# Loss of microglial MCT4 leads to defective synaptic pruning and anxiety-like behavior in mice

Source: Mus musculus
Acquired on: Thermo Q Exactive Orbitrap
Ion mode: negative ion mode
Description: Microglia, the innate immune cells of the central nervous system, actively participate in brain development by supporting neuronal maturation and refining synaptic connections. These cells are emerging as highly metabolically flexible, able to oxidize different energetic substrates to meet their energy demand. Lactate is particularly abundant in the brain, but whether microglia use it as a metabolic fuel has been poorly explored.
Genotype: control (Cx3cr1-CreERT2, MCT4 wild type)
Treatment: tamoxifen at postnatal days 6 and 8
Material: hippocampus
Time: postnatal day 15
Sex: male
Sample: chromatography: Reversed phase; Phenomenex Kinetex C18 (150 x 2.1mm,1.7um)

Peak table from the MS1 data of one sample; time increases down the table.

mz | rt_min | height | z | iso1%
158.949 | 4.07 | 7.1e3 | - | -
137.023 | 4.07 | 4.7e3 | - | -
80.973 | 4.07 | 4.3e3 | - | -
337.796 | 4.08 | 9.1e4 | - | -
350.883 | 4.08 | 4.5e3 | - | -
111.044 | 4.08 | 4.0e3 | - | -
156.065 | 4.08 | 3.5e3 | - | -
156.029 | 4.08 | 3.4e3 | - | -
339.796 | 4.09 | 6.4e4 | - | -
112.954 | 4.09 | 8.1e3 | - | -
162.018 | 4.09 | 4.9e3 | - | -
151.039 | 4.09 | 3.9e3 | - | -
83.049 | 4.09 | 3.8e3 | - | -
153.021 | 4.11 | 3.7e3 | - | -
147.019 | 4.11 | 3.2e3 | - | -
334.797 | 4.11 | 7.5e4 | - | -
336.795 | 4.11 | 4.9e4 | - | -
396.761 | 4.11 | 6.8e3 | - | -
338.795 | 4.12 | 9.5e4 | - | -
194.896 | 4.12 | 1.5e4 | - | -
335.796 | 4.12 | 1.2e4 | - | -
397.762 | 4.12 | 1.1e4 | - | -
394.764 | 4.12 | 7.7e3 | - | -
171.066 | 4.12 | 6.4e3 | - | -
332.803 | 4.12 | 5.3e3 | - | -
99.924 | 4.13 | 2.0e4 | - | -
399.762 | 4.13 | 8.4e3 | - | -
169.086 | 4.13 | 4.5e3 | - | -
239.059 | 4.13 | 3.3e3 | - | -
116.923 | 4.14 | 1.5e4 | - | -
400.762 | 4.14 | 1.4e4 | 1 | 31
194.897 | 4.14 | 1.3e4 | - | -
163.897 | 4.14 | 3.0e3 | - | -
136.039 | 4.15 | 3.8e3 | - | -
107.035 | 4.16 | 2.2e4 | - | -
107.043 | 4.16 | 2.0e4 | - | -
317.922 | 4.16 | 1.4e4 | - | -
210.930 | 4.16 | 1.0e4 | - | -
121.050 | 4.16 | 1.0e4 | - | -
131.035 | 4.16 | 7.9e3 | - | -
144.055 | 4.16 | 7.0e3 | - | -
319.917 | 4.16 | 5.5e3 | - | -
116.958 | 4.16 | 5.2e3 | - | -
235.953 | 4.16 | 5.0e3 | - | -
290.894 | 4.16 | 4.9e3 | - | -
299.911 | 4.16 | 4.1e3 | - | -
243.872 | 4.16 | 3.9e3 | - | -
125.059 | 4.16 | 3.7e3 | - | -
107.037 | 4.16 | 3.7e3 | - | -
145.061 | 4.16 | 3.7e3 | - | -
244.861 | 4.16 | 3.3e3 | - | -
145.051 | 4.16 | 1.4e4 | - | -
157.051 | 4.16 | 7.4e3 | - | -
80.024 | 4.16 | 4.3e3 | - | -
197.909 | 4.16 | 4.0e3 | - | -
187.061 | 4.16 | 3.8e3 | - | -
233.923 | 4.16 | 3.7e3 | - | -
270.888 | 4.17 | 7.8e3 | - | -
318.847 | 4.17 | 4.4e3 | - | -
351.860 | 4.17 | 3.8e3 | - | -
132.055 | 4.18 | 2.9e4 | - | -
146.071 | 4.18 | 5.8e3 | - | -
198.931 | 4.19 | 6.2e3 | - | -
180.951 | 4.19 | 4.4e3 | - | -
178.972 | 4.20 | 3.7e4 | - | -
164.956 | 4.20 | 3.6e4 | - | -
118.950 | 4.20 | 1.3e4 | - | -
116.971 | 4.20 | 9.9e3 | - | -
260.852 | 4.20 | 8.3e3 | - | -
135.029 | 4.20 | 7.0e3 | - | -
186.938 | 4.20 | 6.2e3 | - | -
222.014 | 4.20 | 5.8e3 | - | -
154.927 | 4.20 | 4.5e3 | - | -
282.957 | 4.20 | 3.4e3 | - | -
152.977 | 4.21 | 3.0e4 | - | -
182.988 | 4.21 | 1.9e4 | - | -
223.019 | 4.21 | 1.8e4 | - | -
142.995 | 4.21 | 1.5e4 | - | -
178.902 | 4.21 | 1.5e4 | - | -
194.988 | 4.21 | 1.5e4 | - | -
136.961 | 4.21 | 1.2e4 | - | -
128.979 | 4.21 | 8.9e3 | - | -
113.987 | 4.21 | 7.9e3 | - | -
259.853 | 4.21 | 7.7e3 | - | -
276.942 | 4.21 | 5.8e3 | - | -
134.071 | 4.21 | 5.5e3 | - | -
256.926 | 4.21 | 4.5e3 | - | -
311.013 | 4.21 | 3.8e3 | - | -
268.942 | 4.21 | 3.8e3 | - | -
166.993 | 4.22 | 5.0e4 | - | -
181.008 | 4.22 | 3.6e4 | - | -
156.920 | 4.22 | 3.2e4 | - | -
190.954 | 4.22 | 3.2e4 | - | -
240.945 | 4.22 | 2.5e4 | - | -
209.003 | 4.22 | 2.0e4 | - | -
146.965 | 4.22 | 1.5e4 | - | -
246.981 | 4.22 | 1.5e4 | - | -
164.963 | 4.22 | 1.3e4 | - | -
200.954 | 4.22 | 1.1e4 | - | -
116.932 | 4.22 | 1.0e4 | - | -
206.897 | 4.22 | 9.6e3 | - | -
270.942 | 4.22 | 9.6e3 | - | -
184.874 | 4.22 | 9.1e3 | - | -
177.982 | 4.22 | 8.5e3 | - | -
168.972 | 4.22 | 8.4e3 | - | -
258.986 | 4.22 | 6.9e3 | - | -
178.876 | 4.22 | 6.5e3 | - | -
236.921 | 4.22 | 5.8e3 | - | -
200.910 | 4.22 | 5.7e3 | - | -
272.958 | 4.22 | 5.6e3 | - | -
138.997 | 4.22 | 5.4e3 | - | -
184.915 | 4.22 | 5.3e3 | - | -
207.998 | 4.22 | 5.1e3 | - | -
300.953 | 4.22 | 5.1e3 | - | -
234.981 | 4.22 | 5.0e3 | - | -
189.077 | 4.22 | 4.8e3 | - | -
291.007 | 4.22 | 4.8e3 | - | -
234.932 | 4.22 | 4.6e3 | - | -
268.924 | 4.22 | 3.9e3 | - | -
322.873 | 4.22 | 3.4e3 | - | -
114.988 | 4.22 | 3.4e3 | - | -
254.961 | 4.22 | 4.1e4 | - | -
204.970 | 4.22 | 3.3e4 | - | -
232.965 | 4.22 | 2.7e4 | - | -
218.949 | 4.22 | 2.4e4 | - | -
188.938 | 4.22 | 2.4e4 | - | -
228.931 | 4.22 | 1.9e4 | - | -
200.944 | 4.22 | 1.2e4 | - | -
220.913 | 4.22 | 1.1e4 | - | -
163.061 | 4.22 | 1.1e4 | - | -
168.027 | 4.22 | 9.1e3 | - | -
278.931 | 4.22 | 6.7e3 | - | -
158.943 | 4.22 | 6.5e3 | - | -
258.852 | 4.22 | 6.4e3 | - | -
248.996 | 4.22 | 6.3e3 | - | -
128.958 | 4.22 | 6.0e3 | - | -
155.106 | 4.22 | 4.4e3 | - | -
262.976 | 4.22 | 4.1e3 | - | -
263.012 | 4.22 | 3.9e3 | - | -
101.979 | 4.22 | 3.6e3 | - | -
248.939 | 4.22 | 3.5e3 | - | -
138.909 | 4.23 | 1.0e4 | - | -
141.010 | 4.23 | 8.4e3 | - | -
369.021 | 4.23 | 7.5e3 | - | -
164.977 | 4.23 | 7.4e3 | - | -
262.927 | 4.23 | 5.2e3 | - | -
224.915 | 4.23 | 4.8e3 | - | -
244.874 | 4.23 | 4.5e3 | - | -
286.973 | 4.23 | 4.0e3 | - | -
183.076 | 4.23 | 3.3e3 | - | -
86.023 | 4.24 | 9.1e4 | - | -
82.028 | 4.24 | 9.1e4 | - | -
100.984 | 4.24 | 8.5e4 | - | -
162.959 | 4.24 | 4.9e4 | - | -
184.949 | 4.24 | 2.8e4 | - | -
198.965 | 4.24 | 2.5e4 | - | -
178.978 | 4.24 | 1.5e4 | - | -
122.966 | 4.24 | 1.3e4 | - | -
161.889 | 4.24 | 1.0e4 | - | -
144.922 | 4.24 | 9.8e3 | - | -
196.022 | 4.24 | 9.4e3 | - | -
244.970 | 4.24 | 9.2e3 | - | -
166.956 | 4.24 | 9.1e3 | - | -
141.021 | 4.24 | 7.8e3 | - | -
102.955 | 4.24 | 7.6e3 | - | -
181.875 | 4.24 | 7.1e3 | - | -
150.961 | 4.24 | 7.0e3 | - | -
230.955 | 4.24 | 7.0e3 | - | -
274.906 | 4.24 | 6.3e3 | - | -
256.957 | 4.24 | 6.0e3 | - | -
261.853 | 4.24 | 5.8e3 | - | -
246.960 | 4.24 | 5.0e3 | - | -
127.005 | 4.24 | 4.9e3 | - | -
255.960 | 4.24 | 4.8e3 | - | -
302.845 | 4.24 | 4.4e3 | - | -
94.040 | 4.24 | 4.2e3 | - | -
149.059 | 4.24 | 3.9e3 | - | -
156.954 | 4.25 | 3.1e4 | - | -
214.939 | 4.25 | 1.8e4 | - | -
196.928 | 4.25 | 1.3e4 | - | -
262.852 | 4.25 | 1.1e4 | - | -
135.029 | 4.25 | 9.4e3 | - | -
180.972 | 4.25 | 5.3e3 | - | -
180.874 | 4.25 | 5.2e3 | - | -
154.011 | 4.25 | 4.8e3 | - | -
180.925 | 4.25 | 4.8e3 | - | -
339.796 | 4.25 | 4.3e3 | - | -
183.875 | 4.25 | 4.3e3 | - | -
322.948 | 4.25 | 3.9e3 | - | -
222.926 | 4.26 | 4.0e3 | - | -
192.957 | 4.26 | 3.5e3 | - | -
314.927 | 4.27 | 6.0e3 | - | -
264.854 | 4.27 | 4.1e3 | - | -
175.953 | 4.27 | 3.0e3 | - | -
190.887 | 4.28 | 5.2e3 | - | -
176.928 | 4.28 | 4.6e3 | - | -
136.039 | 4.28 | 3.9e3 | - | -
83.026 | 4.28 | 3.8e3 | - | -
80.024 | 4.28 | 3.8e3 | - | -
242.941 | 4.28 | 5.3e3 | - | -
300.912 | 4.28 | 4.3e3 | - | -
303.083 | 4.28 | 4.2e3 | - | -
182.874 | 4.29 | 6.4e3 | - | -
182.056 | 4.29 | 4.6e3 | - | -
256.854 | 4.30 | 6.5e3 | - | -
100.964 | 4.30 | 3.2e3 | - | -
177.986 | 4.31 | 3.8e3 | - | -
141.011 | 4.31 | 3.5e3 | - | -
173.045 | 4.31 | 3.3e3 | - | -
130.094 | 4.34 | 4.0e3 | - | -
129.065 | 4.34 | 3.6e3 | - | -
136.014 | 4.34 | 3.3e3 | - | -
187.071 | 4.34 | 3.2e3 | - | -
103.013 | 4.34 | 7.4e4 | - | -
160.050 | 4.34 | 5.1e3 | - | -
186.876 | 4.34 | 4.7e3 | - | -
272.860 | 4.34 | 4.3e3 | - | -
154.927 | 4.34 | 3.4e3 | - | -
253.865 | 4.34 | 3.4e3 | - | -
153.021 | 4.35 | 3.8e3 | - | -
161.912 | 4.35 | 3.6e3 | - | -
311.013 | 4.36 | 3.7e3 | - | -
195.938 | 4.36 | 3.4e3 | - | -
130.058 | 4.36 | 3.3e3 | - | -
180.077 | 4.36 | 3.2e3 | - | -
116.931 | 4.37 | 7.2e3 | - | -
256.865 | 4.37 | 6.1e3 | - | -
123.038 | 4.37 | 3.3e3 | - | -
162.899 | 4.37 | 3.1e3 | - | -
151.039 | 4.38 | 4.9e3 | - | -
180.951 | 4.38 | 3.4e3 | - | -
205.159 | 4.39 | 3.1e3 | - | -
147.029 | 4.39 | 3.1e3 | - | -
160.888 | 4.40 | 7.9e3 | - | -
194.897 | 4.40 | 5.1e3 | - | -
270.859 | 4.40 | 4.0e3 | - | -
159.040 | 4.40 | 3.2e3 | - | -
135.030 | 4.41 | 9.2e3 | - | -
184.072 | 4.41 | 3.7e3 | - | -
334.797 | 4.42 | 5.0e3 | - | -
161.889 | 4.43 | 6.8e3 | - | -
351.860 | 4.43 | 3.8e3 | - | -
254.864 | 4.44 | 4.5e3 | - | -
342.797 | 4.44 | 3.5e3 | - | -
311.013 | 4.44 | 3.2e3 | - | -
310.902 | 4.44 | 3.2e3 | - | -
336.795 | 4.44 | 3.1e3 | - | -
137.023 | 4.44 | 3.0e3 | - | -
112.953 | 4.46 | 4.1e3 | - | -
195.938 | 4.46 | 4.1e3 | - | -
290.893 | 4.46 | 3.9e3 | - | -
139.014 | 4.46 | 3.8e3 | - | -
87.026 | 4.46 | 3.4e3 | - | -
108.027 | 4.46 | 3.1e3 | - | -
100.998 | 4.47 | 6.4e4 | - | -
99.990 | 4.47 | 1.1e4 | - | -
135.030 | 4.47 | 9.2e3 | - | -
80.000 | 4.47 | 4.6e3 | - | -
244.970 | 4.47 | 3.7e3 | - | -
147.048 | 4.47 | 3.5e3 | - | -
161.889 | 4.48 | 6.8e3 | - | -
153.021 | 4.48 | 3.9e3 | - | -
199.896 | 4.48 | 3.5e3 | - | -
269.861 | 4.48 | 3.5e3 | - | -
99.005 | 4.49 | 9.7e4 | - | -
125.023 | 4.49 | 4.1e3 | - | -
142.061 | 4.49 | 3.7e3 | - | -
161.912 | 4.49 | 3.4e3 | - | -
91.029 | 4.50 | 9.8e4 | - | -
116.924 | 4.50 | 8.8e3 | - | -
177.902 | 4.50 | 3.8e3 | - | -
318.847 | 4.50 | 3.6e3 | - | -
192.077 | 4.50 | 3.5e3 | - | -
96.959 | 4.52 | 8.5e4 | - | -
116.923 | 4.52 | 8.2e3 | - | -
135.030 | 4.52 | 7.7e3 | - | -
140.977 | 4.52 | 4.5e3 | - | -
75.026 | 4.52 | 3.4e3 | - | -
129.018 | 4.53 | 4.6e3 | - | -
156.040 | 4.53 | 3.3e3 | - | -
316.847 | 4.53 | 3.2e3 | - | -
125.071 | 4.54 | 3.0e3 | - | -
91.029 | 4.55 | 8.8e4 | - | -
253.865 | 4.55 | 4.6e3 | - | -
126.904 | 4.56 | 3.4e3 | - | -
147.048 | 4.56 | 3.3e3 | - | -
161.889 | 4.57 | 5.6e3 | - | -
173.081 | 4.58 | 3.4e3 | - | -
115.002 | 4.59 | 5.3e3 | - | -
303.083 | 4.59 | 4.1e3 | - | -
176.928 | 4.59 | 3.7e3 | - | -
144.976 | 4.59 | 3.5e3 | - | -
95.983 | 4.59 | 3.5e3 | - | -
162.887 | 4.59 | 6.2e3 | - | -
353.856 | 4.59 | 3.4e3 | - | -
130.058 | 4.59 | 3.3e3 | - | -
159.040 | 4.59 | 3.3e3 | - | -
154.050 | 4.59 | 3.2e3 | - | -
114.037 | 4.60 | 4.1e3 | - | -
171.066 | 4.60 | 3.2e3 | - | -
150.937 | 4.61 | 3.2e3 | - | -
134.895 | 4.62 | 3.7e3 | - | -
233.154 | 4.62 | 3.4e3 | - | -
129.018 | 4.63 | 3.5e3 | - | -
91.029 | 4.65 | 8.8e4 | - | -
198.953 | 4.65 | 3.0e3 | - | -
99.005 | 4.65 | 8.4e4 | - | -
128.070 | 4.65 | 3.9e3 | - | -
300.911 | 4.65 | 3.4e3 | - | -
271.940 | 4.65 | 3.0e3 | - | -
311.013 | 4.66 | 4.0e3 | - | -
227.004 | 4.67 | 4.1e3 | - | -
299.098 | 4.67 | 3.7e3 | - | -
221.957 | 4.68 | 3.9e3 | - | -
128.958 | 4.68 | 3.1e3 | - | -
145.061 | 4.69 | 3.7e3 | - | -
286.912 | 4.71 | 3.7e3 | - | -
100.998 | 4.72 | 6.4e4 | - | -
99.990 | 4.72 | 1.3e4 | - | -
135.030 | 4.72 | 9.2e3 | - | -
239.059 | 4.72 | 3.2e3 | - | -
129.018 | 4.72 | 3.2e3 | - | -
80.000 | 4.72 | 5.8e3 | - | -
173.056 | 4.72 | 3.7e3 | - | -
142.989 | 4.72 | 3.0e3 | - | -
162.018 | 4.73 | 3.2e3 | - | -
91.029 | 4.76 | 7.8e4 | - | -
317.922 | 4.76 | 3.6e3 | - | -
115.002 | 4.77 | 4.2e3 | - | -
200.892 | 4.77 | 3.4e3 | - | -
100.990 | 4.80 | 3.3e3 | - | -
175.952 | 4.83 | 3.0e3 | - | -
84.989 | 4.84 | 9.6e4 | - | -
91.029 | 4.84 | 7.7e4 | - | -
233.154 | 4.84 | 3.8e3 | - | -
129.018 | 4.84 | 3.8e3 | - | -
113.987 | 4.85 | 4.3e3 | - | -
159.101 | 4.86 | 3.1e3 | - | -
128.051 | 4.90 | 6.4e3 | - | -
91.029 | 4.91 | 7.7e4 | - | -
75.007 | 4.92 | 9.7e4 | - | -
99.005 | 4.92 | 7.7e4 | - | -
116.923 | 4.92 | 5.3e3 | - | -
123.030 | 4.92 | 3.5e3 | - | -
184.072 | 4.92 | 3.3e3 | - | -
259.853 | 4.92 | 3.2e3 | - | -
125.070 | 4.93 | 3.6e3 | - | -
102.063 | 4.93 | 3.2e3 | - | -
159.040 | 4.93 | 3.0e3 | - | -
154.011 | 4.94 | 3.1e3 | - | -
115.050 | 4.97 | 9.0e4 | - | -
